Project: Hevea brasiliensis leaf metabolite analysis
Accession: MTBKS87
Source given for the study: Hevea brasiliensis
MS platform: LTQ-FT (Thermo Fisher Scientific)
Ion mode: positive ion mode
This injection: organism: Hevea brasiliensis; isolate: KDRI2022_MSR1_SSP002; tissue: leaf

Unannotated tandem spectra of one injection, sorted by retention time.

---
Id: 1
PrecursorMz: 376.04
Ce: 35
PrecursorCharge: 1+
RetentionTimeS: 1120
peaks:
  308.00: 100

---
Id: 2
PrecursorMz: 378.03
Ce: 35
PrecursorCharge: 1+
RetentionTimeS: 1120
peaks:
  309.95: 100

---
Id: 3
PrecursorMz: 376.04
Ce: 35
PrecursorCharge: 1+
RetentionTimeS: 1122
peaks:
  307.99: 100

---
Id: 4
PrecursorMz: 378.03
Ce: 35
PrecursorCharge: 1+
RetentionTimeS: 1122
peaks:
  309.98: 100

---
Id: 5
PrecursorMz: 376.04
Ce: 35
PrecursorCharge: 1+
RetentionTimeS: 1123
peaks:
  307.98: 100

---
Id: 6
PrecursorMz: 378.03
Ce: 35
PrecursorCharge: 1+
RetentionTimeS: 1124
peaks:
  309.99: 100

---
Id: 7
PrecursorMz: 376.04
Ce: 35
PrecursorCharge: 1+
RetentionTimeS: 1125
peaks:
  307.97: 100

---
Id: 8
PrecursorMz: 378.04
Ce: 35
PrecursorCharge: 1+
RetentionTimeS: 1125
peaks:
  309.98: 100

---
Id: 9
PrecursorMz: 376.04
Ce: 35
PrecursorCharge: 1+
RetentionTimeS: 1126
peaks:
  307.95: 100

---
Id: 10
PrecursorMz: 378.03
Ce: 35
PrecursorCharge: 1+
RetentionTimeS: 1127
peaks:
  309.96: 100

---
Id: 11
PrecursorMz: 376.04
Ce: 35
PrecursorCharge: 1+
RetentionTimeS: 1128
peaks:
  307.94: 100

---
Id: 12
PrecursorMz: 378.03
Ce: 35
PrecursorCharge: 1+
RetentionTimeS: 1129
peaks:
  310.00: 100

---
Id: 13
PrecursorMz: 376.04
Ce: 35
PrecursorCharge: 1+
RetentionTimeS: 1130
peaks:
  307.95: 100

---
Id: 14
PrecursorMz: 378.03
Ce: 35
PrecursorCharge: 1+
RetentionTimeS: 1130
peaks:
  309.96: 100

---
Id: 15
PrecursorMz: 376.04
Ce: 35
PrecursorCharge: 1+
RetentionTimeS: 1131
peaks:
  308.01: 100

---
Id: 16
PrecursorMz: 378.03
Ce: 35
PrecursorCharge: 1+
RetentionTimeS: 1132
peaks:
  309.94: 100

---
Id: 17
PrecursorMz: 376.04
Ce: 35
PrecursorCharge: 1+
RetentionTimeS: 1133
peaks:
  307.98: 100

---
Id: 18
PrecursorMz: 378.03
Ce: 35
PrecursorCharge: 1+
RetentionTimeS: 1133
peaks:
  309.94: 100

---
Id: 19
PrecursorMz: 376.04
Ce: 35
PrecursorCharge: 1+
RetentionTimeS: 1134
peaks:
  307.97: 100

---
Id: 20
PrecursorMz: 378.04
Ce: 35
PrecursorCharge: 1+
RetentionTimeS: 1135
peaks:
  309.92: 100

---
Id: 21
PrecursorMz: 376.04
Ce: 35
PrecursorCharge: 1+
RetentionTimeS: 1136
peaks:
  307.97: 100

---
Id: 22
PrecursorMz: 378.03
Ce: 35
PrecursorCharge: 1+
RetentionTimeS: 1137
peaks:
  309.96: 100

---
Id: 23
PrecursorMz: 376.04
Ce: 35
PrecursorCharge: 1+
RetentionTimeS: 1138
peaks:
  307.97: 100

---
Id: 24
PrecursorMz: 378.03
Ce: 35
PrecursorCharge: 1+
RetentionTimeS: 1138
peaks:
  310.01: 100

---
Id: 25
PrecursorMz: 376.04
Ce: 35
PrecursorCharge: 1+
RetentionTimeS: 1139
peaks:
  307.96: 100

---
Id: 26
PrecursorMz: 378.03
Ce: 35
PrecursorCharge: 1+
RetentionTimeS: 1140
peaks:
  310.01: 100

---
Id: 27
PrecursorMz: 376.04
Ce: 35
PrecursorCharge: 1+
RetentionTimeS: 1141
peaks:
  307.96: 100

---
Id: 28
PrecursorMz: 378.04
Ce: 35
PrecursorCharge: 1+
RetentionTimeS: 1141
peaks:
  309.95: 100

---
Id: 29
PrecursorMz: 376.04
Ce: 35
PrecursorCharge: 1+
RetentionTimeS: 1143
peaks:
  307.97: 100

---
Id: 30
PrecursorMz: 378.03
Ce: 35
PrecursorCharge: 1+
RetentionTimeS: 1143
peaks:
  309.95: 100
